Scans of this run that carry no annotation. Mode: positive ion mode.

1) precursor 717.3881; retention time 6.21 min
169.1344 (11), 245.1137 (100), 246.1161 (12), 310.1409 (13), 381.2125 (17), 409.2073 (38), 508.2744 (41), 583.3218 (41), 584.3248 (17), 607.3407 (13)

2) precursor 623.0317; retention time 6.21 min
331.9531 (16), 393.9702 (23), 413.9782 (14), 415.9727 (14), 455.9877 (18), 475.9932 (19), 477.9892 (41), 540.0052 (100), 558.0164 (32), 623.0297 (97)

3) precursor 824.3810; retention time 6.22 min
212.1020 (15), 229.1544 (100), 288.1181 (15), 440.2497 (55), 473.1693 (17), 491.1766 (55), 492.1814 (18), 534.2179 (26), 562.2145 (32), 647.3035 (20)

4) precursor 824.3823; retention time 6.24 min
212.1015 (23), 229.1543 (100), 376.1491 (16), 440.2495 (51), 441.2533 (16), 473.1674 (18), 491.1765 (50), 492.1797 (16), 534.2182 (31), 562.2148 (32)

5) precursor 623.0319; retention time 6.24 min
393.9712 (20), 413.9767 (12), 415.9740 (12), 455.9868 (19), 475.9934 (24), 477.9894 (36), 540.0059 (99), 541.0104 (11), 558.0158 (33), 623.0317 (100)

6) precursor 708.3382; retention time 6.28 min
229.1530 (100), 230.1588 (14), 241.0818 (38), 245.1149 (62), 259.0932 (20), 330.1298 (22), 440.2496 (25), 452.1883 (14), 534.2198 (21), 583.3205 (18)

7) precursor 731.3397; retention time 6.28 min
133.0862 (12), 212.1034 (22), 229.1538 (100), 245.1120 (18), 305.0954 (12), 344.1819 (14), 376.1355 (11), 440.2512 (28), 534.2170 (9), 583.3192 (9)

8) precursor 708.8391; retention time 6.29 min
177.1121 (19), 212.1023 (28), 229.1557 (100), 241.0831 (35), 245.1138 (30), 259.0938 (26), 330.1290 (26), 440.2500 (35), 452.1818 (16), 534.2151 (24)

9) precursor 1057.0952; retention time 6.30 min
244.1297 (15), 245.1127 (100), 246.1161 (20), 344.1809 (17), 440.2460 (12), 583.3233 (40), 584.3145 (19), 588.3026 (16), 827.4258 (43), 828.4269 (30)

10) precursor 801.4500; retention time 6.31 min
133.0854 (15), 229.1502 (18), 244.1268 (10), 245.1146 (12), 263.1377 (16), 339.1610 (9), 360.1900 (100), 361.1941 (28), 638.3563 (9), 799.4895 (23)

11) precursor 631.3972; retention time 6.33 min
133.0853 (100), 177.1121 (55), 183.1491 (21), 211.1435 (19), 215.1382 (15), 221.1406 (18), 229.1527 (73), 230.1110 (50), 230.1557 (17), 245.1155 (18)

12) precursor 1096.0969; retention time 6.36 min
227.1033 (9), 344.1818 (100), 345.1817 (21), 472.2417 (11), 583.3267 (21), 639.3599 (9), 827.4287 (10), 926.4950 (18), 927.5022 (11), 949.4743 (8)

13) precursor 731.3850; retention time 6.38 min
177.1104 (15), 229.1545 (46), 244.1250 (17), 245.1121 (100), 246.1156 (15), 344.1797 (30), 409.2034 (16), 437.2015 (36), 536.2714 (47), 583.3286 (38)

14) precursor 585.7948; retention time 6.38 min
177.1112 (18), 183.1492 (36), 211.1418 (30), 213.0878 (20), 229.1543 (19), 230.1121 (100), 231.1195 (34), 289.1554 (22), 326.2065 (31), 337.2213 (33)

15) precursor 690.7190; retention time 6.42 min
133.0853 (22), 177.1117 (22), 227.0654 (35), 229.1544 (45), 245.1135 (100), 342.1803 (17), 406.1942 (22), 455.2675 (25), 583.3230 (42), 638.3474 (17)

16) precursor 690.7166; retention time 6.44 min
133.0854 (39), 177.1120 (25), 227.0652 (17), 229.1537 (36), 245.1133 (100), 342.1816 (14), 406.1955 (19), 455.2646 (11), 583.3224 (26), 638.3457 (11)

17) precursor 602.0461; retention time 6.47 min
133.0860 (100), 147.1025 (28), 169.1357 (19), 177.1111 (86), 191.1250 (22), 197.1284 (18), 211.1465 (20), 221.1371 (17), 229.1535 (30), 328.2230 (20)

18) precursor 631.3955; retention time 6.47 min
133.0864 (100), 146.0922 (22), 173.1003 (21), 177.1116 (59), 195.1179 (18), 221.1377 (30), 229.1530 (46), 230.1142 (17), 244.1250 (19), 272.1584 (25)

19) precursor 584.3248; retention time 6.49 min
133.0848 (38), 147.1007 (19), 177.1141 (26), 183.1494 (77), 199.1044 (22), 211.1429 (50), 217.1334 (22), 231.1243 (100), 245.1261 (19), 259.1173 (58)

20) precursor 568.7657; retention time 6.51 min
133.0871 (40), 155.0807 (17), 169.0946 (18), 177.1099 (22), 186.1222 (100), 201.1221 (45), 214.1200 (29), 284.1242 (70), 312.1550 (23), 397.2072 (29)

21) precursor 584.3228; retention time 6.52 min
133.0855 (100), 173.1141 (36), 177.1121 (88), 183.1495 (75), 211.1422 (41), 221.1401 (40), 229.1551 (41), 231.1230 (74), 259.1155 (72), 326.2043 (48)

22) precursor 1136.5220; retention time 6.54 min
284.1289 (25), 397.2097 (35), 496.2747 (33), 610.3185 (29), 709.3829 (25), 825.4379 (43), 923.4100 (78), 924.4194 (48), 1038.5400 (30), 1136.5232 (100)

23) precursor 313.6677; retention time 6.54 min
116.0718 (6), 178.0602 (8), 205.0724 (5), 206.0548 (31), 207.0624 (3), 227.1136 (3), 231.0895 (4), 273.1343 (100), 274.1423 (13), 301.1288 (18)

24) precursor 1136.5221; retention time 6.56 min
284.1259 (23), 397.2064 (46), 496.2759 (27), 610.3186 (29), 625.3135 (23), 709.3846 (26), 825.4327 (70), 923.4097 (91), 924.4116 (50), 1136.5251 (100)

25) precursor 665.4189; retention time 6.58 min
133.0856 (100), 147.1003 (17), 173.0963 (14), 173.1165 (23), 175.0957 (14), 177.1112 (65), 191.1291 (27), 221.1382 (22), 229.1548 (14), 244.1276 (17)

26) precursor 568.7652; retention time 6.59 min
141.1017 (13), 169.0977 (16), 186.1234 (100), 201.1230 (37), 214.1173 (25), 284.1241 (62), 312.1550 (29), 369.2122 (22), 397.2069 (37), 496.2758 (17)

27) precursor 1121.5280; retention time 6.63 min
245.1148 (3), 337.2270 (3), 365.2188 (6), 583.3250 (4), 594.3290 (13), 595.3167 (7), 926.5049 (3), 1104.5145 (6), 1105.5071 (5), 1121.5250 (100)

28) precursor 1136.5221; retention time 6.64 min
397.2085 (40), 496.2774 (38), 610.3201 (27), 709.3864 (28), 825.4321 (69), 826.4387 (26), 923.4094 (96), 924.4095 (42), 1038.5437 (25), 1136.5199 (100)

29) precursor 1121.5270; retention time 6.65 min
230.1134 (4), 245.1137 (6), 337.2185 (4), 365.2191 (4), 366.2213 (4), 594.3252 (8), 595.3297 (4), 1104.4872 (7), 1105.4996 (6), 1121.5291 (100)

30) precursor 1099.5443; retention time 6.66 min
230.1135 (15), 337.2220 (37), 338.2274 (8), 359.1585 (7), 365.2186 (58), 366.2231 (13), 506.2329 (6), 594.3240 (100), 595.3283 (22), 596.3263 (7)

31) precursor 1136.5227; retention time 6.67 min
284.1230 (20), 397.2070 (38), 496.2766 (37), 610.3194 (20), 709.3907 (19), 825.4344 (59), 826.4322 (28), 923.4121 (100), 924.4168 (42), 1136.5259 (93)

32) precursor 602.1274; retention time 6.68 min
131.0889 (12), 133.0857 (100), 146.0939 (16), 147.1027 (16), 173.0975 (14), 177.1135 (76), 180.1058 (11), 195.1123 (11), 221.1406 (18), 230.1127 (12)

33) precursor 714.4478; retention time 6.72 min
129.0902 (12), 131.0887 (15), 133.0856 (100), 146.0945 (12), 147.1013 (17), 168.1071 (11), 173.1166 (11), 177.1125 (70), 191.1276 (23), 221.1389 (17)

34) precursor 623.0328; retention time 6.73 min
393.9709 (20), 413.9755 (14), 415.9732 (12), 455.9873 (18), 475.9946 (22), 477.9885 (38), 540.0059 (100), 541.0109 (13), 558.0157 (32), 623.0329 (95)

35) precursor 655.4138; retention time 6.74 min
129.0895 (11), 131.0870 (14), 133.0858 (100), 146.0949 (13), 147.1006 (15), 173.1165 (13), 177.1116 (57), 191.1267 (21), 221.1383 (18), 244.1291 (15)

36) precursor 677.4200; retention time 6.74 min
133.0856 (100), 147.1013 (20), 153.1010 (16), 168.1069 (17), 173.0977 (29), 173.1170 (20), 177.1121 (98), 191.1273 (31), 221.1363 (20), 235.1558 (21)

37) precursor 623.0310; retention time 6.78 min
133.0859 (20), 177.1115 (14), 393.9700 (20), 413.9782 (15), 455.9863 (15), 475.9919 (20), 477.9889 (35), 540.0053 (100), 558.0157 (32), 623.0317 (94)

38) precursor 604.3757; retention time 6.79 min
131.0889 (11), 133.0855 (100), 146.0941 (13), 147.1009 (13), 153.1022 (12), 173.1157 (11), 177.1114 (54), 180.1055 (12), 191.1269 (14), 221.1382 (16)

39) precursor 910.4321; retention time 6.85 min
133.0850 (6), 177.1140 (5), 209.1337 (2), 229.1565 (5), 286.1757 (2), 383.2351 (3), 405.2144 (3), 797.3578 (8), 798.3552 (5), 910.4303 (100)

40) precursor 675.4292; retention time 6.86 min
102.0679 (11), 124.0805 (10), 131.0882 (11), 133.0854 (62), 146.0939 (10), 147.1010 (12), 177.1116 (38), 191.1267 (12), 221.1378 (10), 673.3516 (100)

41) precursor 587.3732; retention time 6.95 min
102.0690 (20), 124.0819 (13), 131.0881 (21), 133.0855 (100), 146.0941 (14), 147.1006 (23), 173.1146 (16), 177.1119 (65), 191.1281 (24), 230.1134 (18)

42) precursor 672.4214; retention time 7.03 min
129.0912 (17), 131.0888 (17), 133.0858 (100), 146.0938 (18), 147.1009 (20), 153.1016 (17), 168.1067 (19), 173.1001 (25), 177.1121 (67), 191.1271 (28)

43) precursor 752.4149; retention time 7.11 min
133.0858 (100), 177.1123 (61), 191.1288 (35), 201.1230 (27), 231.0804 (49), 244.0929 (29), 474.1634 (45), 750.1197 (32), 750.4500 (39), 750.7869 (24)

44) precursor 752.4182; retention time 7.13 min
133.0858 (100), 177.1124 (64), 191.1278 (29), 201.1219 (34), 231.0811 (56), 244.0922 (34), 248.1052 (34), 315.1288 (29), 474.1660 (76), 750.4507 (38)

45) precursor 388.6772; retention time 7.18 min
136.0748 (57), 137.0795 (8), 159.0755 (28), 185.0929 (11), 197.1281 (99), 198.1291 (11), 203.1032 (100), 225.1206 (22), 340.1540 (9), 365.1829 (7)

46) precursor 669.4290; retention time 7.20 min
129.0922 (16), 133.0854 (100), 147.1008 (22), 151.0858 (15), 173.1166 (15), 177.1114 (60), 180.1054 (16), 191.1267 (25), 221.1369 (14), 235.1539 (14)

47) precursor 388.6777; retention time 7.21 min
136.0747 (39), 159.0768 (20), 185.0913 (10), 197.1295 (68), 198.1332 (9), 203.1026 (100), 204.1063 (8), 225.1226 (25), 340.1503 (17), 383.1977 (12)

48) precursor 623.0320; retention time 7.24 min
133.0861 (17), 393.9711 (24), 415.9712 (15), 455.9880 (18), 475.9950 (20), 477.9881 (39), 540.0048 (100), 541.0081 (15), 558.0168 (33), 623.0307 (100)

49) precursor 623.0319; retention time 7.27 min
133.0854 (15), 393.9690 (17), 415.9717 (12), 455.9860 (18), 475.9928 (18), 477.9877 (36), 540.0047 (94), 541.0074 (12), 558.0148 (32), 623.0302 (100)

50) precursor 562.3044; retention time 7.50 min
133.0854 (65), 177.1118 (55), 199.1085 (54), 217.1350 (39), 227.1034 (54), 229.1552 (100), 245.1272 (72), 295.1642 (43), 344.1826 (48), 486.2722 (30)

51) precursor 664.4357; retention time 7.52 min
101.0607 (13), 129.0921 (14), 131.0878 (17), 133.0855 (100), 147.1012 (33), 173.1174 (16), 177.1120 (61), 191.1270 (47), 221.1439 (16), 235.1514 (24)

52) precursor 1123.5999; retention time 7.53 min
295.1666 (45), 344.1817 (64), 392.2172 (51), 511.2905 (34), 539.2857 (100), 540.2925 (29), 583.3216 (51), 652.3686 (60), 653.3781 (43), 780.4260 (32)

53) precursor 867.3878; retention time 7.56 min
133.0823 (2), 177.1145 (2), 191.1302 (3), 244.1273 (3), 437.1923 (85), 438.1958 (25), 439.1924 (4), 453.1679 (100), 454.1697 (27), 455.1685 (11)

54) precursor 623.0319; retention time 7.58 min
393.9678 (20), 413.9751 (12), 415.9726 (12), 455.9848 (19), 475.9921 (20), 477.9884 (33), 540.0033 (91), 541.0052 (12), 558.0134 (28), 623.0303 (100)

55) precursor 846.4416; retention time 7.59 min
119.0854 (60), 120.0893 (5), 133.0673 (3), 135.0799 (26), 147.0659 (5), 281.1380 (19), 415.2093 (53), 416.2113 (7), 437.1918 (100), 438.1946 (4)

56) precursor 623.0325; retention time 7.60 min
331.9535 (12), 393.9716 (22), 413.9764 (16), 415.9728 (17), 455.9878 (20), 475.9944 (25), 477.9890 (39), 540.0070 (100), 558.0162 (33), 623.0337 (89)

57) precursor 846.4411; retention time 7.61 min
119.0845 (51), 120.0902 (6), 133.0838 (9), 135.0812 (22), 205.1437 (4), 244.1359 (4), 281.1374 (13), 415.2097 (46), 416.2162 (11), 437.1924 (100)

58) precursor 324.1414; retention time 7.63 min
115.0369 (8), 123.1160 (57), 155.0314 (32), 167.0615 (16), 185.0709 (100), 213.0663 (51), 277.1414 (37), 278.1433 (9), 304.1926 (11), 324.1397 (9)

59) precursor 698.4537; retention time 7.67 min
103.0740 (29), 133.0860 (100), 147.1037 (45), 173.1154 (30), 177.1102 (70), 189.1124 (24), 191.1263 (40), 220.1522 (30), 229.1527 (53), 437.1898 (49)

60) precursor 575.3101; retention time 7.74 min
133.0855 (34), 157.0615 (16), 177.1120 (20), 191.1252 (19), 215.1384 (100), 216.1427 (22), 270.1469 (13), 308.1994 (16), 409.2442 (19), 537.3012 (12)

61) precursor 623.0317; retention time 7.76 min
393.9704 (22), 413.9778 (14), 415.9735 (14), 455.9878 (22), 475.9942 (20), 477.9901 (39), 540.0044 (100), 541.0111 (12), 558.0172 (30), 623.0321 (100)

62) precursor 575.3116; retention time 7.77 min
133.0874 (26), 191.1243 (10), 211.1428 (10), 215.1387 (100), 226.1521 (14), 230.1125 (9), 270.1430 (21), 308.1969 (10), 409.2457 (13), 537.3038 (9)

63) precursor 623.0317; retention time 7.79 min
331.9526 (13), 393.9717 (21), 413.9764 (15), 415.9739 (16), 455.9858 (16), 475.9934 (23), 477.9901 (39), 540.0064 (100), 558.0174 (36), 623.0324 (96)

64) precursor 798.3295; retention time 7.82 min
118.0872 (6), 229.1538 (7), 245.1126 (6), 441.1763 (9), 459.1873 (36), 460.1878 (5), 556.2065 (6), 574.2114 (13), 575.2194 (6), 798.3333 (100)

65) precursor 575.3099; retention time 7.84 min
133.0870 (6), 215.1389 (100), 216.1428 (11), 226.1528 (14), 254.1477 (8), 270.1433 (15), 308.1967 (12), 316.1863 (6), 391.2335 (6), 537.3079 (8)

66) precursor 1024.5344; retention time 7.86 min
245.1134 (99), 295.1648 (93), 373.1677 (35), 392.2156 (75), 511.2885 (56), 539.2880 (100), 540.2847 (33), 583.3235 (68), 652.3692 (75), 653.3713 (29)

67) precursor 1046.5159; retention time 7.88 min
229.1541 (5), 245.1127 (9), 246.1161 (9), 381.1206 (6), 472.2532 (5), 490.2978 (6), 530.2543 (6), 588.3105 (6), 827.4333 (7), 1046.5110 (100)

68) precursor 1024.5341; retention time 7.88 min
245.1157 (68), 295.1660 (74), 373.1722 (30), 392.2168 (100), 511.2893 (40), 539.2846 (82), 540.2906 (43), 583.3258 (56), 652.3649 (58), 653.3700 (29)

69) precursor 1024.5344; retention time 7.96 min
245.1139 (46), 295.1657 (60), 392.2177 (68), 511.2924 (25), 539.2845 (100), 540.2886 (34), 583.3224 (46), 584.3240 (20), 652.3712 (51), 653.3748 (26)

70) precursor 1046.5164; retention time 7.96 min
227.1110 (3), 230.1104 (3), 245.1154 (9), 360.1805 (2), 468.2473 (2), 583.3275 (4), 653.3577 (2), 827.4229 (3), 849.4158 (2), 1046.5133 (100)

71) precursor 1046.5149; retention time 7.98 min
227.0990 (4), 245.1129 (8), 246.1168 (3), 342.1839 (3), 530.2435 (3), 583.3289 (5), 638.3486 (3), 765.4411 (2), 780.3197 (3), 1046.5160 (100)

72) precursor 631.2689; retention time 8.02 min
183.0948 (18), 184.0756 (28), 229.0964 (100), 229.1541 (12), 230.1005 (14), 258.1081 (21), 276.1217 (10), 328.1685 (10), 571.2565 (9), 631.2726 (12)

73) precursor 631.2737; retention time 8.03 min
183.0921 (12), 184.0745 (25), 188.0711 (9), 220.1546 (9), 229.0970 (100), 230.0990 (13), 241.0811 (9), 255.1498 (10), 258.1057 (13), 276.1188 (10)

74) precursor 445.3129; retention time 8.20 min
116.0689 (3), 130.0621 (4), 169.0948 (3), 174.0866 (2), 174.1291 (5), 179.0169 (2), 183.0605 (2), 198.1263 (3), 213.0976 (2), 445.3133 (100)

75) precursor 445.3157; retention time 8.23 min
120.0799 (10), 125.0697 (5), 132.1032 (5), 174.1251 (5), 188.1409 (9), 213.1382 (6), 225.0375 (6), 241.1414 (6), 314.1564 (7), 445.3140 (100)

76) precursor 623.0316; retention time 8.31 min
331.9549 (10), 393.9703 (21), 413.9772 (16), 415.9724 (14), 455.9880 (19), 475.9931 (23), 477.9879 (34), 540.0069 (100), 558.0157 (34), 623.0314 (92)

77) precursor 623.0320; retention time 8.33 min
393.9700 (23), 413.9754 (18), 415.9722 (19), 455.9859 (18), 475.9922 (23), 477.9888 (40), 540.0052 (100), 541.0084 (12), 558.0162 (31), 623.0306 (88)

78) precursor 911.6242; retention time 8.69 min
103.1261 (7), 163.1208 (5), 230.1137 (4), 244.1318 (10), 245.1129 (5), 283.1837 (4), 407.2172 (4), 548.2043 (4), 909.5964 (5), 911.6242 (100)

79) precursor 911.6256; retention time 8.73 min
124.1160 (4), 211.0351 (5), 244.1295 (6), 393.1397 (4), 401.2368 (4), 414.1867 (4), 439.3160 (4), 909.4267 (4), 909.6116 (7), 911.6272 (100)

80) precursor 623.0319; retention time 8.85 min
331.9537 (13), 393.9715 (22), 413.9781 (15), 415.9732 (13), 455.9882 (18), 475.9934 (26), 477.9899 (37), 540.0070 (100), 558.0170 (30), 623.0321 (81)

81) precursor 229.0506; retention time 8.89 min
100.1136 (5), 124.0858 (9), 133.0670 (4), 143.0713 (4), 148.0884 (13), 183.0927 (100), 183.1261 (5), 184.0948 (13), 189.1208 (7), 196.0981 (4)

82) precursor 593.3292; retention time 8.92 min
107.0917 (5), 151.0507 (5), 247.1224 (6), 258.0338 (5), 310.3093 (10), 311.2967 (6), 351.2023 (6), 365.1915 (6), 591.3817 (7), 593.3330 (100)

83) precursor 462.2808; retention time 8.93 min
181.1205 (24), 208.1350 (67), 216.0962 (22), 226.1441 (56), 280.1533 (27), 290.1342 (56), 350.1564 (38), 402.2629 (44), 459.3469 (21), 462.2827 (100)

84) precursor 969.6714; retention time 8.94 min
415.2137 (3), 443.2637 (3), 464.0821 (3), 483.3486 (3), 484.2661 (4), 969.6715 (100)

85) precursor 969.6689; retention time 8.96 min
229.1532 (4), 263.1413 (3), 293.0368 (2), 344.1832 (3), 359.1035 (3), 374.0322 (3), 412.0754 (2), 502.2915 (3), 713.2370 (2), 969.6708 (100)

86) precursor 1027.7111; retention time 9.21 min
117.0928 (8), 175.1382 (5), 204.0633 (4), 245.1167 (5), 381.2210 (4), 431.1413 (4), 491.2220 (4), 827.4423 (5), 1025.6759 (6), 1027.7151 (100)

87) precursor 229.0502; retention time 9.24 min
107.0585 (11), 115.0505 (8), 142.0664 (10), 142.0912 (9), 148.0849 (21), 181.0971 (8), 182.0980 (10), 183.0923 (100), 184.0942 (11), 189.1086 (9)

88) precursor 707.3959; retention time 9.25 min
101.0965 (6), 135.0617 (7), 187.1055 (6), 229.1064 (6), 244.1324 (18), 263.1502 (10), 269.1035 (8), 323.2489 (11), 705.3377 (8), 707.3986 (100)

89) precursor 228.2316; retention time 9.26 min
124.0887 (7), 125.0737 (5), 146.0673 (7), 148.0867 (11), 155.0611 (7), 181.0963 (8), 183.0916 (100), 184.0950 (8), 185.1102 (5), 228.2317 (83)

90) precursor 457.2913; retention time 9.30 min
95.0785 (6), 132.0803 (6), 165.0882 (11), 207.1143 (9), 215.1421 (6), 229.0607 (8), 254.1349 (6), 279.2325 (6), 321.2355 (6), 457.2936 (100)

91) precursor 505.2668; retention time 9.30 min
123.1184 (12), 124.1133 (24), 136.0519 (100), 138.0492 (19), 162.0668 (6), 220.1306 (6), 294.1687 (9), 336.1810 (7), 462.2780 (6), 505.2612 (9)

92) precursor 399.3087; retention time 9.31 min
159.1217 (3), 165.0113 (3), 184.1021 (3), 237.0931 (3), 239.1051 (4), 285.1111 (4), 291.1738 (5), 336.2284 (7), 397.2273 (11), 399.3063 (100)

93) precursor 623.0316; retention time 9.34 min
331.9538 (12), 393.9712 (23), 413.9768 (15), 415.9752 (12), 455.9892 (20), 475.9957 (20), 477.9900 (39), 540.0079 (100), 558.0187 (33), 623.0341 (91)

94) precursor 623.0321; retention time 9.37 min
393.9714 (23), 413.9792 (18), 415.9731 (18), 455.9877 (19), 475.9964 (23), 477.9910 (41), 540.0080 (100), 541.0074 (12), 558.0193 (32), 623.0336 (87)

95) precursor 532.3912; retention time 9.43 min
117.0902 (100), 119.0841 (52), 173.1256 (22), 175.1295 (47), 200.0697 (19), 229.1504 (38), 376.1744 (21), 489.2643 (40), 529.3412 (35), 532.3874 (94)

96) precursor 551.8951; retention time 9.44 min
103.1247 (36), 117.0885 (75), 175.1326 (74), 233.1787 (67), 273.1646 (35), 296.2574 (48), 389.2605 (100), 447.2971 (50), 505.3356 (61), 549.3263 (50)

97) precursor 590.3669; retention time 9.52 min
216.1404 (16), 234.1462 (16), 262.1433 (14), 280.1522 (25), 418.2192 (18), 530.3495 (42), 531.3475 (24), 587.5505 (58), 588.5457 (30), 590.3622 (100)

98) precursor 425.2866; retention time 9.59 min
171.0149 (3), 179.0676 (2), 197.0794 (3), 214.9811 (3), 232.9952 (3), 247.0130 (5), 324.3255 (15), 325.3236 (3), 423.2654 (3), 425.2877 (100)

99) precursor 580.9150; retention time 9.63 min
117.0900 (100), 175.1314 (80), 233.1758 (57), 325.2130 (29), 335.1943 (29), 389.2538 (52), 409.2705 (52), 423.2802 (30), 447.2822 (32), 497.3657 (28)

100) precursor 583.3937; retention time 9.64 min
117.0941 (7), 175.1311 (10), 325.2141 (6), 326.2099 (5), 421.2582 (12), 447.2880 (7), 558.0117 (12), 563.3740 (4), 581.4125 (5), 583.3898 (100)

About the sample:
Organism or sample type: Cutibacterium acnes
Mass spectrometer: maXis
Study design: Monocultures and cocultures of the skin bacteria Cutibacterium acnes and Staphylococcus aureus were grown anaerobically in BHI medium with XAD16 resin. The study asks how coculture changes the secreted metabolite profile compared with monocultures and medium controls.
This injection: setting: anaerobic; material: culture XAD16 extract; strain: KPA171202; extract: methanol-water (4:1); method: C18 reversed phase, maXis Q-TOF, ESI positive; treatment: monoculture; medium: BHI with XAD16
Dataset: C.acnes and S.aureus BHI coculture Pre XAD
